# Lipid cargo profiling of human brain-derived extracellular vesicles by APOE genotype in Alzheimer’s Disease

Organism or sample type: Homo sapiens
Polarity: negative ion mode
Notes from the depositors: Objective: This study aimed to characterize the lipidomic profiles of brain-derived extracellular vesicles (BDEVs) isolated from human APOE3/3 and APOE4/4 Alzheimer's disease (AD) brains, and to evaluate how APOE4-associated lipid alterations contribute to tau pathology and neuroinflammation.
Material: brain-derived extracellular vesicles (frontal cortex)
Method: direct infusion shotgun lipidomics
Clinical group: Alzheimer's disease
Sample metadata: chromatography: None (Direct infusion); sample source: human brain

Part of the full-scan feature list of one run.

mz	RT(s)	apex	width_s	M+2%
842.629	202	3.8e4	6	-
827.565	203	4.8e4	6	-
915.646	203	4.3e4	8	-
883.519	203	4.7e4	5	-
858.552	203	4.6e4	8	-
700.487	204	4.1e4	16	-
565.334	204	3.3e4	4	-
954.845	204	4.9e4	4	-
706.396	204	4.8e4	6	-
660.390	204	4.3e4	3	-
559.144	204	4.3e4	8	-
844.500	204	4.3e4	6	-
971.946	204	4.2e4	6	-
604.363	204	4.2e4	7	-
578.347	204	4.1e4	12	-
581.436	204	3.3e4	4	-
860.532	205	4.9e4	8	-
841.540	205	4.4e4	3	-
552.960	205	4.1e4	5	-
821.537	205	4.0e4	12	-
788.978	205	3.4e4	17	-
901.630	205	3.2e4	6	-
692.416	205	4.3e4	10	-
937.945	205	3.9e4	6	-
678.437	205	3.7e4	6	-
809.518	206	4.9e4	15	-
934.667	206	4.7e4	24	-
986.938	206	4.7e4	25	-
756.520	206	4.5e4	30	-
560.331	206	4.1e4	3	-
871.952	206	3.8e4	4	-
657.580	206	4.8e4	32	-
744.956	206	3.8e4	3	-
685.612	208	4.8e4	5	-
947.517	209	4.9e4	11	-
858.552	209	4.1e4	4	-
677.493	209	4.1e4	6	-
818.584	209	3.9e4	3	-
930.638	209	3.6e4	7	-
631.510	209	4.5e4	13	-
741.473	209	3.8e4	6	-
894.947	209	3.6e4	2	-
745.486	210	3.7e4	7	-
899.532	210	3.5e4	6	-
698.974	211	4.2e4	10	-
654.364	212	4.9e4	21	-
583.289	212	3.3e4	3	-
801.514	212	4.7e4	27	-
874.610	212	3.9e4	5	-
954.845	213	3.9e4	5	-
601.462	213	3.8e4	10	-
671.467	213	3.7e4	7	-
594.964	214	3.9e4	8	-
732.411	214	3.9e4	5	-
666.364	214	3.5e4	4	-
752.562	215	4.3e4	4	-
698.473	215	4.7e4	6	-
853.511	215	4.1e4	2	-
787.571	216	4.4e4	10	-
704.380	216	4.4e4	5	-
836.398	216	4.4e4	6	-
858.626	216	4.3e4	4	-
809.517	216	4.0e4	4	-
845.539	216	4.8e4	16	-
591.405	216	4.2e4	10	-
668.578	216	3.8e4	2	-
648.390	216	3.8e4	7	-
867.524	217	4.8e4	41	-
939.839	217	4.7e4	24	-
860.532	217	4.3e4	6	-
861.664	217	4.0e4	8	-
552.960	217	3.8e4	8	-
763.513	217	3.3e4	6	-
868.501	217	4.7e4	6	-
636.390	218	4.9e4	20	-
678.437	218	4.3e4	6	-
579.280	218	4.3e4	4	-
827.566	218	3.8e4	9	-
559.143	219	4.7e4	14	-
716.416	219	4.5e4	11	-
666.401	219	4.4e4	8	-
888.527	219	4.2e4	10	-
937.944	219	4.2e4	8	-
954.845	219	4.2e4	5	-
578.347	219	4.5e4	6	-
589.499	219	4.3e4	18	-
839.530	219	3.3e4	4	-
898.546	220	4.9e4	15	-
804.025	220	3.6e4	4	-
874.611	221	4.3e4	6	-
560.300	221	4.7e4	6	-
776.438	222	4.8e4	20	-
787.570	222	4.6e4	3	-
825.310	222	3.6e4	5	-
821.537	222	3.6e4	3	-
682.510	222	3.5e4	5	-
618.343	222	3.5e4	5	-
965.527	222	3.3e4	3	-
638.332	222	3.3e4	6	-
659.522	223	3.3e4	5	-
564.586	223	4.0e4	14	-
659.949	224	4.7e4	9	-
890.537	224	4.3e4	43	-
678.437	224	4.0e4	6	-
729.228	224	3.9e4	4	-
706.395	225	4.0e4	3	-
652.481	225	3.5e4	4	-
576.956	226	4.3e4	4	-
981.558	226	3.8e4	5	-
812.583	226	3.6e4	5	-
920.946	227	4.6e4	6	-
703.508	227	4.6e4	5	-
741.473	227	4.5e4	4	-
773.555	227	4.3e4	4	-
911.567	227	3.8e4	4	-
777.566	227	3.5e4	5	-
749.533	228	4.9e4	27	-
692.416	228	4.7e4	10	-
677.493	228	4.7e4	7	-
915.527	228	4.6e4	3	-
827.494	228	4.6e4	8	-
787.571	228	4.5e4	4	-
578.347	228	4.3e4	6	-
765.553	228	4.3e4	5	-
746.513	228	4.3e4	12	-
868.501	228	4.2e4	6	-
648.390	228	4.2e4	6	-
703.522	228	4.0e4	4	-
918.666	228	3.9e4	5	-
873.681	228	3.6e4	4	-
763.512	228	4.8e4	5	-
563.337	228	4.4e4	15	-
704.380	228	3.5e4	5	-
624.317	229	3.6e4	7	-
618.342	229	3.0e4	4	-
937.943	229	3.0e4	6	-
559.143	230	3.9e4	6	-
821.537	230	4.7e4	12	-
638.332	230	4.5e4	5	-
624.353	230	4.2e4	7	-
601.462	230	4.1e4	9	-
584.301	230	3.5e4	3	-
950.535	232	3.0e4	3	-
752.561	233	3.8e4	6	-
868.501	233	3.6e4	3	-
915.646	234	4.8e4	6	-
971.946	234	4.3e4	6	-
820.547	234	3.5e4	4	-
591.404	235	4.6e4	10	-
896.567	235	4.6e4	7	-
846.662	235	4.3e4	9	-
657.580	236	4.7e4	6	-
799.534	236	4.6e4	8	-
827.523	236	4.4e4	9	-
805.504	236	4.0e4	7	-
832.515	236	4.6e4	5	-
690.364	236	3.3e4	6	-
752.535	236	3.2e4	6	-
701.533	237	4.6e4	6	-
589.499	237	3.8e4	8	-
874.546	237	4.0e4	5	-
874.610	238	3.8e4	6	-
